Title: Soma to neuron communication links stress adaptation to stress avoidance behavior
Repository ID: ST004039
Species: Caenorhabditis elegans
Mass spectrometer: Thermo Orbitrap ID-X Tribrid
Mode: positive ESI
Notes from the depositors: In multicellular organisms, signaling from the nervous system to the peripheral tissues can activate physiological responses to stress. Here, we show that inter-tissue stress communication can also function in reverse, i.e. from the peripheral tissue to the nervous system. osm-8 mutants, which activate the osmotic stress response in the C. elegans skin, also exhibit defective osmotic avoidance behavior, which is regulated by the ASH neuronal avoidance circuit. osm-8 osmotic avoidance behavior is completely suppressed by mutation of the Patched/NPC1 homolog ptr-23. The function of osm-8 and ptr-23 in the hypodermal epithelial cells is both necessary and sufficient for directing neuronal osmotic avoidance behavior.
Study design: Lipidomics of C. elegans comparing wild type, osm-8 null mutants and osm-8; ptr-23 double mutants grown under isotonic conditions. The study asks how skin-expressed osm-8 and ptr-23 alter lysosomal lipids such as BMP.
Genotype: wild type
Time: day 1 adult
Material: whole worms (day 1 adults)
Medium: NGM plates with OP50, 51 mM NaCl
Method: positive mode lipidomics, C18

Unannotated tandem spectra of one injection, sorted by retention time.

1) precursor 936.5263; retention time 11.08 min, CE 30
strong (>30%): 184.074 300.013 524.314
medium (5-30%): 201.865 518.353 540.005 613.640

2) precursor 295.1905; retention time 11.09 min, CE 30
strong (>30%): 61.510 61.793 63.246 92.563 170.692 183.043

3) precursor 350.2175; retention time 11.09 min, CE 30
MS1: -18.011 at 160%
strong (>30%): 74.329 74.978 89.796 94.742 102.164 119.272 200.202 233.717

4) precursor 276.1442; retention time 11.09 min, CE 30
strong (>30%): 80.545 99.079 182.168

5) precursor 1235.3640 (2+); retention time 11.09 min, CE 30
strong (>30%): 184.074 220.766 417.062 427.861 548.202 729.450 801.320 924.212 2390.469

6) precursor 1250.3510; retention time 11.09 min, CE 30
strong (>30%): 386.529 518.362 524.317

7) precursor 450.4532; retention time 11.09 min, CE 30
strong (>30%): 55.842 73.626 80.772 82.015 88.112 326.692

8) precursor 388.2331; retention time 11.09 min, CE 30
strong (>30%): 52.723 87.159

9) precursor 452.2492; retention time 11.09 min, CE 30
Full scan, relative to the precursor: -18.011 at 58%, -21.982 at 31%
strong (>30%): 66.030 66.036 67.059 95.926 133.085

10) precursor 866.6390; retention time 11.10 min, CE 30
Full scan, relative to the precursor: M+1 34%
strong (>30%): 184.073
medium (5-30%): 155.919 165.494 746.952

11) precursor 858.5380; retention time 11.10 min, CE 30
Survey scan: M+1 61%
strong (>30%): 162.956 799.471
medium (5-30%): 105.975 514.181 810.099

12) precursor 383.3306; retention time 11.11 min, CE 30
strong (>30%): 383.329
medium (5-30%): 60.996 65.547 70.412 74.624 85.127 88.186 130.028

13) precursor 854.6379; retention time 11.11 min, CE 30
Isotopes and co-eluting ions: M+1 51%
strong (>30%): 184.073
medium (5-30%): 338.050

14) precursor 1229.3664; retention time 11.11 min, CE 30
strong (>30%): 184.073
medium (5-30%): 146.982 210.922 218.163 323.949 659.510

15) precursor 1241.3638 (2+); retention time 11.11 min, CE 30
strong (>30%): 184.073 524.310
medium (5-30%): 295.053 482.239 518.364 606.549 843.565 1179.652

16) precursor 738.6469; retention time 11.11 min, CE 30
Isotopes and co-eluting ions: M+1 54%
strong (>30%): 184.073
weak (<5%): 84.008 100.210 239.310

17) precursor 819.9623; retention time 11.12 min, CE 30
strong (>30%): 184.073
weak (<5%): 86.096

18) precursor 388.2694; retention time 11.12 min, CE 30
strong (>30%): 52.529 64.019 83.837 89.060 120.568

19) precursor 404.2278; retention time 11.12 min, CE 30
strong (>30%): 61.021 63.247 65.203

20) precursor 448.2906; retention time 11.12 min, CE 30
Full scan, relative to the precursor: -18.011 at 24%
strong (>30%): 73.078 103.915 124.061 441.678

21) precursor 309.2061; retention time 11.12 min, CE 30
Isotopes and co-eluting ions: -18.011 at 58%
strong (>30%): 52.798 53.387 100.506 120.990 150.285 166.724 168.995 244.879 272.694

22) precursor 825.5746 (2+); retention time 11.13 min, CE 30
strong (>30%): 184.073 186.078
medium (5-30%): 185.078 187.080 229.270 245.189 259.406

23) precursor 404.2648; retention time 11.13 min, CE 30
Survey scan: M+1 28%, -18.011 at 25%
strong (>30%): 65.041 66.144 68.785 69.159 71.526 72.043 97.064 156.670 164.393

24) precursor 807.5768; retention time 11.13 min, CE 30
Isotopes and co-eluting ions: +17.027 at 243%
strong (>30%): 184.073
weak (<5%): 86.096

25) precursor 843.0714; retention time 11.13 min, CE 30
strong (>30%): 146.982 659.501 660.504
medium (5-30%): 353.305 637.520 783.494 784.497
weak (<5%): 95.085 487.222 638.522

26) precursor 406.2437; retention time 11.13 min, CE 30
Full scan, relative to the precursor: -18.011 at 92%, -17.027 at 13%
strong (>30%): 54.351 88.112 238.150

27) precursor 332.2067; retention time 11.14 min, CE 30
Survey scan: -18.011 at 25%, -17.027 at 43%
strong (>30%): 51.912 52.959 54.918 61.985 63.045 63.926 65.994 71.048 76.066 88.888 93.067 95.968 107.056 144.128 164.899 167.955 199.934 199.995 206.156 217.779 223.101 226.111 227.265 232.915 260.946 268.164 275.184 286.182 321.252

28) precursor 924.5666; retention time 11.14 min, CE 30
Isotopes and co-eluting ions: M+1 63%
strong (>30%): 146.982 659.497 783.492 842.574
medium (5-30%): 184.073 194.840 288.946

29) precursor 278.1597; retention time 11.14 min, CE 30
strong (>30%): 53.695 59.784 62.298 73.901 107.703 110.688 115.075 149.024 164.731 183.608

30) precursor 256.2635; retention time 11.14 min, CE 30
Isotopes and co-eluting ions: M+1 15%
strong (>30%): 256.263
medium (5-30%): 175.088 216.211

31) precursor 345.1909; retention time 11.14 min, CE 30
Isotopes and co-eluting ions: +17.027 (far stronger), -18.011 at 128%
strong (>30%): 84.173 241.776 245.849 301.520 316.921

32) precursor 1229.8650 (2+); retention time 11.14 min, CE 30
strong (>30%): 184.073
medium (5-30%): 353.299 518.366 659.499 796.581 818.564 842.562 1215.467 1517.657

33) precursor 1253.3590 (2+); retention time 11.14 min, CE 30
strong (>30%): 659.499 660.513 783.498 842.572 843.570
medium (5-30%): 184.073 772.301 784.499 860.573 1317.233 2093.213

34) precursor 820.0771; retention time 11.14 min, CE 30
strong (>30%): 184.073
weak (<5%): 86.096

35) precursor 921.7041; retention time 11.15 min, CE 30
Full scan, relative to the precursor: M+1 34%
strong (>30%): 96.994 184.073 331.410 462.907 650.609

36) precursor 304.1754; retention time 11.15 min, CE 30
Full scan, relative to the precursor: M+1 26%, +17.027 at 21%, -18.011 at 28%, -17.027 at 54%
strong (>30%): 57.325 75.328 78.231 95.951 127.808

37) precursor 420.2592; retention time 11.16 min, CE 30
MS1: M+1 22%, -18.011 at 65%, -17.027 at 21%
strong (>30%): 51.767 51.883 62.398 64.926 90.947 93.736 190.391 236.306 236.334 279.245

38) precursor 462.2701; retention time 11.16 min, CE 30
strong (>30%): 51.034 57.552 59.826 64.071 88.112 154.375 173.671

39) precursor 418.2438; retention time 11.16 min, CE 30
strong (>30%): 55.172 87.614 134.195 135.395 198.419 216.831 405.481

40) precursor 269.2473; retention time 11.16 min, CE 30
strong (>30%): 87.857 89.829 121.992 123.080 145.778 208.069 254.516
